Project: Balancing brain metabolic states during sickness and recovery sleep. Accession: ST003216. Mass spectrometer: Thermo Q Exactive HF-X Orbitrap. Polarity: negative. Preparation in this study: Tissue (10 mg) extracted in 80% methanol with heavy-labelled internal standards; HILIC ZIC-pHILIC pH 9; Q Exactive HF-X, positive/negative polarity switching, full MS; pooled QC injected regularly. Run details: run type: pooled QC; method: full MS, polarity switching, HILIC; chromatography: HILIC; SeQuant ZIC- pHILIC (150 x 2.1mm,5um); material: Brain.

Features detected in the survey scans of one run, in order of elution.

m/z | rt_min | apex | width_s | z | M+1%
147.0326 | 9.74 | 3.6e5 | 9 | - | -
232.0103 | 9.74 | 3.0e5 | 8 | - | -
421.0643 | 9.76 | 4.7e5 | 6 | - | -
172.0250 | 9.76 | 4.5e5 | 9 | - | -
147.0149 | 9.76 | 3.8e5 | 10 | - | -
192.0178 | 9.76 | 3.4e5 | 8 | - | -
273.0380 | 9.78 | 8.9e5 | 9 | 1 | 9
243.0273 | 9.78 | 7.8e5 | 11 | 1 | 9
145.0141 | 9.79 | 6.1e5 | 4 | - | -
637.0583 | 9.79 | 4.7e5 | 7 | - | -
230.1145 | 9.79 | 4.2e5 | 9 | - | -
138.0195 | 9.81 | 3.7e6 | 12 | - | -
84.0090 | 9.81 | 1.6e6 | 13 | - | -
613.1401 | 9.81 | 1.5e6 | 9 | 1 | 22
239.0342 | 9.81 | 1.4e6 | 9 | 1 | 8
194.9057 | 9.81 | 9.5e5 | 24 | - | -
207.0145 | 9.81 | 9.2e5 | 10 | 1 | 9
448.0040 | 9.81 | 7.1e5 | 7 | - | -
601.9866 | 9.81 | 3.9e5 | 7 | - | -
280.1036 | 9.81 | 3.6e5 | 10 | - | -
170.9968 | 9.81 | 3.4e5 | 22 | - | -
93.0344 | 9.83 | 3.9e6 | 19 | - | -
346.0556 | 9.83 | 2.8e6 | 8 | 1 | 8
73.0294 | 9.83 | 1.8e6 | 11 | - | -
503.9994 | 9.83 | 1.5e6 | 7 | 1 | 11
101.0243 | 9.83 | 1.5e6 | 72 | - | -
212.5074 | 9.83 | 1.0e6 | 8 | - | -
774.0699 | 9.83 | 8.7e5 | 6 | 1 | 23
853.0524 | 9.83 | 6.6e5 | 6 | 1 | 27
290.9675 | 9.83 | 6.2e5 | 8 | - | -
106.5066 | 9.83 | 6.1e5 | 8 | - | -
106.5078 | 9.83 | 4.6e5 | 8 | - | -
240.0182 | 9.83 | 3.1e5 | 7 | - | -
145.0141 | 9.85 | 4.0e6 | 4 | 1 | 6
695.0874 | 9.85 | 3.6e5 | 6 | - | -
134.0471 | 9.87 | 2.9e6 | 13 | - | -
156.9459 | 9.87 | 1.5e6 | 6 | - | -
207.0144 | 9.87 | 1.2e6 | 9 | 1 | 7
589.0232 | 9.87 | 3.5e5 | 6 | - | -
103.9988 | 9.87 | 3.4e5 | 38 | - | -
143.0712 | 9.87 | 3.2e5 | 83 | - | -
233.0777 | 9.87 | 3.0e5 | 8 | - | -
348.0367 | 9.87 | 2.9e5 | 8 | - | -
87.0450 | 9.89 | 3.2e6 | 6 | - | -
129.0919 | 9.89 | 2.4e6 | 29 | - | -
101.0242 | 9.89 | 1.8e6 | 9 | - | -
488.0587 | 9.89 | 1.2e6 | 6 | - | -
303.0126 | 9.89 | 7.1e5 | 4 | - | -
217.9889 | 9.89 | 5.7e5 | 6 | - | -
340.9974 | 9.89 | 3.9e5 | 4 | - | -
229.0116 | 9.91 | 3.3e6 | 18 | 1 | 7
134.0471 | 9.91 | 2.1e6 | 8 | - | -
173.0161 | 9.91 | 2.0e6 | 4 | 2 | 15
89.0243 | 9.91 | 1.1e6 | 7 | - | -
297.9551 | 9.91 | 5.8e5 | 4 | - | -
87.0450 | 9.93 | 3.0e6 | 3 | - | -
445.0164 | 9.93 | 1.5e6 | 6 | 1 | 10
219.9779 | 9.93 | 7.1e5 | 10 | - | -
259.9703 | 9.93 | 5.6e5 | 6 | - | -
379.0074 | 9.93 | 3.0e5 | 4 | - | -
158.9250 | 9.94 | 8.6e5 | 3 | - | -
335.9653 | 9.96 | 9.7e5 | 8 | - | -
78.9642 | 9.96 | 4.3e5 | 7 | - | -
574.9611 | 9.96 | 3.8e5 | 4 | - | -
672.9390 | 9.96 | 3.8e5 | 8 | - | -
178.8840 | 9.96 | 3.5e5 | 8 | - | -
180.0591 | 9.98 | 2.4e6 | 3 | 1 | 10
433.9420 | 9.98 | 7.0e5 | 9 | - | -
457.8879 | 9.98 | 5.7e5 | 13 | - | -
197.8948 | 9.98 | 4.2e5 | 50 | - | -
770.9160 | 9.98 | 3.4e5 | 7 | - | -
97.2480 | 9.98 | 3.2e5 | 8 | - | -
96.6919 | 9.98 | 3.0e5 | 10 | - | -
196.8945 | 10.00 | 3.9e6 | 13 | - | -
531.9192 | 10.00 | 1.2e6 | 9 | - | -
629.8962 | 10.00 | 6.0e5 | 9 | - | -
161.0453 | 10.02 | 3.6e6 | 4 | - | -
143.1075 | 10.02 | 2.9e6 | 4 | - | -
133.0136 | 10.02 | 1.6e6 | 7 | - | -
586.8543 | 10.02 | 4.8e5 | 10 | - | -
73.2316 | 10.02 | 3.0e5 | 11 | - | -
322.0442 | 10.04 | 4.6e6 | 9 | 1 | 9
101.0606 | 10.04 | 4.3e6 | 48 | - | -
158.9252 | 10.04 | 4.2e6 | 10 | - | -
87.0086 | 10.04 | 1.8e6 | 6 | - | -
333.0589 | 10.04 | 1.3e6 | 9 | 1 | 9
420.0212 | 10.04 | 8.9e5 | 9 | - | -
415.8450 | 10.04 | 6.7e5 | 12 | - | -
99.0085 | 10.04 | 6.1e5 | 7 | - | -
86.9746 | 10.04 | 6.0e5 | 33 | - | -
80.9632 | 10.04 | 5.5e5 | 11 | - | -
97.2482 | 10.04 | 3.0e5 | 4 | - | -
512.8224 | 10.06 | 4.4e6 | 12 | 1 | 6
96.9620 | 10.06 | 2.3e6 | 3 | - | -
96.9764 | 10.06 | 1.5e6 | 4 | - | -
96.9718 | 10.06 | 1.3e6 | 10 | - | -
488.8770 | 10.06 | 1.3e6 | 10 | - | -
141.0191 | 10.06 | 8.3e5 | 9 | - | -
496.8628 | 10.06 | 3.7e5 | 8 | - | -
277.0327 | 10.07 | 3.9e6 | 10 | - | -
125.0242 | 10.07 | 1.3e6 | 10 | - | -
316.8686 | 10.07 | 1.1e6 | 11 | - | -
96.9777 | 10.07 | 9.9e5 | 8 | - | -
326.9884 | 10.07 | 8.2e5 | 15 | - | -
202.9321 | 10.07 | 5.9e5 | 9 | - | -
96.9646 | 10.07 | 4.8e5 | 8 | - | -
96.9752 | 10.07 | 4.2e5 | 11 | - | -
397.8894 | 10.07 | 4.2e5 | 8 | - | -
298.8581 | 10.07 | 4.1e5 | 12 | - | -
416.8424 | 10.07 | 3.6e5 | 12 | - | -
225.0614 | 10.07 | 2.9e5 | 10 | - | -
96.9617 | 10.09 | 2.0e6 | 6 | - | -
73.0294 | 10.09 | 2.0e6 | 21 | - | -
398.8857 | 10.09 | 1.3e6 | 9 | - | -
610.7997 | 10.09 | 1.2e6 | 10 | - | -
99.0086 | 10.09 | 5.7e5 | 4 | - | -
416.8498 | 10.09 | 4.4e5 | 8 | - | -
194.9697 | 10.09 | 4.2e5 | 9 | - | -
179.0764 | 10.09 | 3.5e5 | 6 | - | -
96.9518 | 10.09 | 3.1e5 | 13 | - | -
246.9050 | 10.09 | 3.0e5 | 32 | - | -
84.0090 | 10.11 | 1.8e6 | 16 | - | -
272.9334 | 10.11 | 1.4e6 | 29 | - | -
412.8819 | 10.11 | 7.4e5 | 15 | - | -
370.9101 | 10.11 | 6.1e5 | 15 | - | -
285.0185 | 10.11 | 6.0e5 | 8 | - | -
71.0137 | 10.11 | 4.6e5 | 6 | - | -
178.9515 | 10.11 | 3.1e5 | 19 | - | -
435.1187 | 10.11 | 2.9e5 | 7 | - | -
156.9459 | 10.13 | 3.7e6 | 17 | - | -
334.8794 | 10.13 | 2.8e6 | 10 | - | -
216.9282 | 10.13 | 1.7e6 | 27 | - | -
314.9051 | 10.13 | 1.2e6 | 16 | - | -
236.9025 | 10.13 | 1.0e6 | 26 | - | -
394.8557 | 10.13 | 5.9e5 | 26 | - | -
321.0630 | 10.13 | 3.7e5 | 6 | - | -
198.9177 | 10.13 | 3.7e5 | 11 | - | -
436.8274 | 10.13 | 3.6e5 | 15 | - | -
266.9674 | 10.13 | 3.5e5 | 8 | - | -
135.0450 | 10.13 | 3.0e5 | 51 | - | -
89.0243 | 10.15 | 3.1e6 | 7 | - | -
447.8176 | 10.15 | 5.6e5 | 10 | - | -
72.9930 | 10.15 | 3.7e5 | 6 | - | -
129.0920 | 10.17 | 2.5e6 | 8 | - | -
356.9991 | 10.17 | 1.9e6 | 10 | 1 | 8
238.9768 | 10.17 | 1.5e6 | 8 | - | -
237.9805 | 10.17 | 4.5e5 | 8 | - | -
478.9216 | 10.17 | 3.6e5 | 8 | - | -
138.0195 | 10.19 | 3.7e6 | 16 | - | -
219.1752 | 10.19 | 3.5e6 | 28 | - | -
275.0215 | 10.19 | 3.2e6 | 8 | 1 | 9
230.9909 | 10.19 | 2.4e6 | 9 | 1 | 5
71.0138 | 10.19 | 9.1e5 | 6 | - | -
274.0251 | 10.19 | 8.3e5 | 8 | - | -
454.9759 | 10.19 | 3.4e5 | 8 | - | -
290.9812 | 10.21 | 3.8e5 | 7 | - | -
261.0379 | 10.21 | 3.6e5 | 8 | - | -
560.1402 | 10.22 | 1.1e6 | 10 | 1 | 21
133.0086 | 10.22 | 8.2e5 | 4 | - | -
231.1348 | 10.22 | 7.9e5 | 7 | - | -
133.0199 | 10.22 | 5.7e5 | 9 | - | -
133.0242 | 10.22 | 5.0e5 | 12 | - | -
308.9919 | 10.22 | 3.9e5 | 7 | - | -
252.9730 | 10.22 | 3.1e5 | 7 | - | -
101.0607 | 10.24 | 4.3e6 | 9 | - | -
121.0293 | 10.24 | 4.2e6 | 24 | - | -
93.0345 | 10.24 | 3.7e6 | 13 | - | -
143.1075 | 10.24 | 3.3e6 | 16 | - | -
93.0012 | 10.24 | 7.3e5 | 41 | - | -
346.9862 | 10.24 | 3.3e5 | 17 | - | -
106.0410 | 10.28 | 4.3e5 | 5 | - | -
266.0880 | 10.28 | 3.9e5 | 10 | - | -
364.0649 | 10.28 | 3.0e5 | 7 | - | -
219.1752 | 10.30 | 3.0e6 | 20 | - | -
129.0920 | 10.30 | 2.4e6 | 8 | - | -
221.0600 | 10.30 | 1.5e6 | 10 | 1 | 8
116.9284 | 10.30 | 7.6e5 | 9 | - | -
121.0294 | 10.32 | 4.0e6 | 5 | - | -
93.0345 | 10.32 | 3.7e6 | 32 | - | -
196.8947 | 10.32 | 3.5e6 | 14 | - | -
84.0090 | 10.32 | 1.6e6 | 10 | - | -
207.0144 | 10.32 | 1.2e6 | 6 | - | -
189.0516 | 10.32 | 6.2e5 | 8 | - | -
289.0329 | 10.34 | 3.3e6 | 9 | 1 | 7
254.9131 | 10.34 | 2.4e6 | 18 | - | -
174.9469 | 10.34 | 1.4e6 | 11 | - | -
168.9906 | 10.34 | 9.7e5 | 8 | - | -
308.0572 | 10.34 | 7.0e5 | 34 | - | -
387.0097 | 10.34 | 5.2e5 | 8 | - | -
205.0352 | 10.36 | 9.2e5 | 10 | 1 | 6
535.0371 | 10.36 | 5.0e5 | 11 | 1 | 15
178.8841 | 10.36 | 3.2e5 | 29 | - | -
319.0433 | 10.37 | 2.2e6 | 8 | 1 | 9
194.9057 | 10.37 | 6.9e5 | 6 | - | -
294.9152 | 10.37 | 3.5e5 | 20 | - | -
156.9460 | 10.39 | 3.3e6 | 6 | - | -
314.8800 | 10.39 | 4.5e5 | 25 | - | -
417.0203 | 10.39 | 2.9e5 | 8 | - | -
196.8947 | 10.41 | 3.3e6 | 6 | - | -
174.0407 | 10.41 | 3.0e6 | 6 | - | -
87.0451 | 10.43 | 3.1e6 | 28 | - | -
143.1076 | 10.43 | 3.1e6 | 27 | - | -
152.9862 | 10.43 | 4.8e5 | 9 | - | -
116.9284 | 10.45 | 1.4e6 | 9 | - | -
282.0200 | 10.45 | 1.1e6 | 9 | - | -
80.9746 | 10.45 | 8.6e5 | 8 | - | -
587.0295 | 10.45 | 3.8e5 | 7 | - | -
685.0071 | 10.45 | 3.4e5 | 7 | - | -
73.0294 | 10.47 | 1.8e6 | 102 | - | -
289.1151 | 10.47 | 5.0e5 | 8 | - | -
180.5214 | 10.49 | 4.4e5 | 3 | - | -
133.0140 | 10.51 | 4.5e6 | 5 | - | -
241.0117 | 10.51 | 6.8e5 | 9 | - | -
101.0242 | 10.53 | 7.0e5 | 8 | - | -
263.4750 | 10.53 | 4.2e5 | 9 | - | -
429.0872 | 10.54 | 2.8e6 | 9 | 1 | 10
426.0219 | 10.54 | 8.6e5 | 9 | 1 | 13
425.0804 | 10.54 | 5.8e5 | 9 | 1 | 16
527.9575 | 10.54 | 5.8e5 | 9 | 1 | 19
252.4904 | 10.54 | 3.4e5 | 7 | - | -
180.5215 | 10.56 | 1.6e6 | 7 | - | -
460.0274 | 10.56 | 1.0e6 | 9 | - | -
725.1092 | 10.56 | 5.5e5 | 7 | 1 | 20
363.0477 | 10.56 | 3.6e5 | 9 | - | -
527.9700 | 10.56 | 3.2e5 | 9 | - | -
157.1232 | 10.58 | 4.1e6 | 56 | - | -
179.0559 | 10.58 | 1.9e6 | 11 | - | -
538.0145 | 10.58 | 9.3e5 | 9 | 1 | 13
384.0324 | 10.58 | 5.2e5 | 8 | - | -
536.0686 | 10.58 | 4.9e5 | 8 | 1 | 19
482.0092 | 10.58 | 3.8e5 | 9 | - | -
174.9470 | 10.60 | 1.3e6 | 14 | - | -
101.0243 | 10.60 | 6.8e5 | 11 | - | -
265.1477 | 10.62 | 3.5e5 | 94 | - | -
241.0593 | 10.64 | 1.2e6 | 11 | 1 | 5
180.8998 | 10.64 | 2.9e5 | 27 | - | -
165.0403 | 10.68 | 2.1e6 | 6 | - | -
84.0090 | 10.68 | 1.6e6 | 22 | - | -
314.8895 | 10.68 | 9.5e5 | 29 | - | -
147.0297 | 10.68 | 4.2e5 | 19 | - | -
219.1752 | 10.70 | 3.1e6 | 32 | - | -
356.9991 | 10.70 | 2.6e6 | 8 | 1 | 9
116.9284 | 10.70 | 2.3e6 | 17 | - | -
519.0518 | 10.70 | 2.3e6 | 6 | 1 | 12
275.0883 | 10.70 | 2.2e6 | 7 | 1 | 11
194.9056 | 10.70 | 2.0e6 | 20 | - | -
358.9474 | 10.70 | 8.8e5 | 7 | 1 | 10
336.9996 | 10.70 | 7.3e5 | 8 | - | -
416.9658 | 10.70 | 6.4e5 | 8 | - | -
274.8721 | 10.70 | 6.3e5 | 25 | - | -
313.0038 | 10.70 | 4.9e5 | 8 | - | -
378.9810 | 10.70 | 4.6e5 | 8 | - | -
202.9878 | 10.71 | 4.3e5 | 7 | - | -
563.1131 | 10.73 | 1.8e6 | 5 | 1 | 20
117.9285 | 10.73 | 2.9e5 | 16 | - | -
401.0599 | 10.75 | 3.3e6 | 5 | 1 | 11
434.9860 | 10.75 | 2.6e6 | 9 | 1 | 6
209.0301 | 10.75 | 2.0e6 | 10 | 1 | 7
234.9232 | 10.75 | 1.3e6 | 15 | - | -
96.0090 | 10.75 | 6.3e5 | 5 | - | -
403.0082 | 10.75 | 6.0e5 | 3 | - | -
401.0508 | 10.75 | 5.4e5 | 5 | - | -
325.0650 | 10.75 | 5.0e5 | 3 | - | -
402.0105 | 10.75 | 4.7e5 | 7 | - | -
252.9338 | 10.75 | 3.3e5 | 15 | - | -
87.0450 | 10.77 | 3.0e6 | 33 | - | -
392.8767 | 10.77 | 1.3e6 | 4 | - | -
489.0761 | 10.77 | 1.2e6 | 4 | - | -
374.8661 | 10.77 | 8.5e5 | 4 | - | -
372.9018 | 10.77 | 7.6e5 | 19 | - | -
358.9063 | 10.77 | 6.6e5 | 7 | - | -
184.9855 | 10.79 | 3.7e6 | 9 | - | -
84.0090 | 10.79 | 2.0e6 | 38 | - | -
726.7944 | 10.79 | 1.9e6 | 7 | - | -
130.0326 | 10.79 | 9.5e5 | 6 | - | -
275.8818 | 10.79 | 7.1e5 | 14 | - | -
135.9449 | 10.79 | 6.2e5 | 11 | - | -
174.9491 | 10.81 | 2.4e6 | 6 | - | -
106.9645 | 10.85 | 3.6e6 | 13 | - | -
790.8315 | 10.85 | 2.3e6 | 23 | - | -
724.8182 | 10.85 | 8.6e5 | 13 | - | -
185.9413 | 10.86 | 4.0e6 | 9 | 2 | 18
173.9489 | 10.86 | 3.5e6 | 12 | - | -
548.8539 | 10.86 | 2.8e6 | 12 | 1 | 15
174.2844 | 10.86 | 2.1e6 | 16 | - | -
175.6324 | 10.86 | 2.0e6 | 17 | - | -
205.9384 | 10.86 | 1.3e6 | 13 | - | -
131.7224 | 10.86 | 1.0e6 | 13 | - | -
249.8845 | 10.86 | 9.4e5 | 23 | - | -
196.9148 | 10.86 | 9.3e5 | 17 | - | -
76.9795 | 10.86 | 9.0e5 | 9 | - | -
131.7239 | 10.86 | 7.6e5 | 16 | - | -
101.0243 | 10.86 | 7.4e5 | 267 | - | -
406.8400 | 10.86 | 6.4e5 | 16 | - | -
403.8318 | 10.86 | 5.3e5 | 17 | - | -
196.9258 | 10.86 | 5.0e5 | 7 | - | -
205.9131 | 10.86 | 4.5e5 | 10 | - | -
87.4762 | 10.88 | 3.9e6 | 9 | - | -
87.7319 | 10.88 | 3.5e6 | 14 | - | -
174.9648 | 10.88 | 2.7e6 | 8 | - | -
174.9469 | 10.88 | 2.6e6 | 8 | - | -
201.4123 | 10.88 | 1.1e6 | 7 | - | -
80.9632 | 10.88 | 8.0e5 | 16 | - | -
185.1545 | 10.88 | 6.1e5 | 48 | - | -
156.9489 | 10.90 | 3.1e6 | 16 | 1 | 15
966.7955 | 10.90 | 2.4e6 | 20 | - | -
156.9510 | 10.90 | 1.6e6 | 16 | - | -
215.9372 | 10.90 | 1.1e6 | 28 | - | -
216.9339 | 10.90 | 1.1e6 | 29 | - | -
238.9644 | 10.90 | 4.5e5 | 11 | - | -
174.9681 | 10.92 | 3.5e6 | 10 | - | -
174.9427 | 10.92 | 3.2e6 | 12 | - | -
156.9612 | 10.92 | 2.7e6 | 27 | - | -
156.9343 | 10.92 | 8.5e5 | 17 | - | -
156.9566 | 10.92 | 8.3e5 | 12 | - | -
107.9633 | 10.92 | 7.2e5 | 17 | - | -
704.8531 | 10.92 | 4.6e5 | 11 | - | -
156.9308 | 10.94 | 3.1e6 | 11 | - | -
174.9697 | 10.94 | 2.5e6 | 14 | - | -
350.8697 | 10.94 | 1.7e6 | 13 | - | -
350.9754 | 10.94 | 1.6e6 | 16 | - | -
611.1444 | 10.94 | 7.3e5 | 7 | - | -
350.9570 | 10.94 | 4.1e5 | 16 | - | -
174.9441 | 10.96 | 2.5e6 | 13 | - | -
174.9480 | 10.96 | 2.3e6 | 6 | - | -
138.9353 | 10.96 | 1.8e6 | 18 | - | -
174.9669 | 10.96 | 1.8e6 | 7 | - | -
174.9149 | 10.96 | 1.8e6 | 13 | - | -
350.9032 | 10.96 | 1.3e6 | 6 | - | -
156.9519 | 10.96 | 9.9e5 | 12 | - | -
305.0684 | 10.96 | 9.4e5 | 7 | - | -
156.9395 | 10.96 | 8.6e5 | 20 | - | -
248.8867 | 10.96 | 7.6e5 | 16 | - | -
107.4649 | 10.96 | 7.5e5 | 13 | - | -
76.9700 | 10.96 | 4.2e5 | 61 | - | -
174.9710 | 10.98 | 1.5e6 | 14 | - | -
550.8420 | 10.98 | 1.2e6 | 18 | - | -
174.9452 | 10.98 | 1.0e6 | 33 | - | -
286.8965 | 10.98 | 9.3e5 | 9 | - | -
220.1466 | 10.98 | 7.0e5 | 17 | - | -
158.1264 | 10.98 | 6.8e5 | 21 | - | -
174.9314 | 10.98 | 5.2e5 | 10 | - | -
86.9765 | 10.99 | 1.1e6 | 9 | - | -
407.8379 | 10.99 | 8.8e5 | 14 | - | -
101.0606 | 11.01 | 4.5e6 | 27 | - | -
174.9734 | 11.01 | 2.8e6 | 9 | - | -
889.7979 | 11.03 | 3.8e5 | 8 | - | -
156.9819 | 11.05 | 3.8e5 | 11 | - | -
174.9154 | 11.07 | 1.1e6 | 9 | - | -
174.9192 | 11.07 | 4.9e5 | 8 | - | -
261.0726 | 11.07 | 3.1e5 | 7 | - | -
703.8514 | 11.07 | 2.9e5 | 20 | - | -
173.0091 | 11.09 | 2.1e6 | 8 | - | -
88.9879 | 11.09 | 1.6e6 | 8 | - | -
234.9356 | 11.09 | 5.8e5 | 25 | - | -
158.9251 | 11.11 | 2.5e6 | 19 | - | -
129.0191 | 11.11 | 1.4e6 | 8 | - | -
78.9648 | 11.11 | 3.5e5 | 20 | - | -
386.8576 | 11.11 | 2.9e5 | 11 | - | -
138.9705 | 11.12 | 4.0e6 | 8 | - | -
85.0294 | 11.12 | 7.2e5 | 13 | - | -
152.0352 | 11.12 | 5.9e5 | 660 | - | -
92.0215 | 11.12 | 3.9e5 | 12 | - | -
96.9694 | 11.14 | 3.7e6 | 8 | - | -
219.1752 | 11.14 | 3.3e6 | 37 | - | -
174.9697 | 11.14 | 1.7e6 | 10 | - | -
342.9386 | 11.14 | 5.9e5 | 9 | - | -
156.9573 | 11.14 | 5.2e5 | 12 | - | -
272.8875 | 11.14 | 5.1e5 | 15 | - | -
967.7974 | 11.14 | 4.9e5 | 22 | - | -
314.9343 | 11.14 | 4.2e5 | 4 | - | -
174.9844 | 11.16 | 4.3e5 | 14 | - | -
227.2015 | 11.16 | 3.7e5 | 23 | - | -
98.9557 | 11.18 | 7.2e5 | 7 | - | -
68.2324 | 11.20 | 3.2e5 | 11 | - | -
448.8878 | 11.22 | 2.5e6 | 12 | - | -
68.2318 | 11.22 | 4.6e5 | 11 | - | -
196.9230 | 11.22 | 4.6e5 | 6 | - | -
879.8156 | 11.22 | 3.9e5 | 26 | - | -
254.9133 | 11.22 | 3.8e5 | 11 | - | -
174.9379 | 11.24 | 4.1e6 | 17 | - | -
93.0344 | 11.24 | 3.7e6 | 6 | - | -
273.9232 | 11.25 | 3.7e5 | 13 | - | -
482.9609 | 11.25 | 3.6e5 | 9 | - | -
272.9154 | 11.25 | 3.3e5 | 7 | - | -
275.0172 | 11.27 | 9.4e5 | 9 | - | -
450.9812 | 11.27 | 5.5e5 | 8 | - | -
234.9357 | 11.29 | 7.9e5 | 280 | - | -
93.0344 | 11.31 | 3.7e6 | 6 | - | -
87.0450 | 11.33 | 2.9e6 | 7 | 1 | 7
129.0919 | 11.33 | 2.6e6 | 64 | - | -
442.0167 | 11.33 | 1.4e6 | 9 | - | -
192.0228 | 11.35 | 2.0e6 | 3 | - | -
174.9396 | 11.35 | 2.0e6 | 7 | - | -
352.8996 | 11.35 | 8.6e5 | 54 | - | -
350.9331 | 11.35 | 7.8e5 | 22 | - | -
116.0796 | 11.35 | 4.5e5 | 26 | - | -
174.9609 | 11.37 | 3.9e6 | 21 | - | -
121.0293 | 11.37 | 3.9e6 | 9 | - | -
156.9497 | 11.37 | 1.1e6 | 28 | - | -
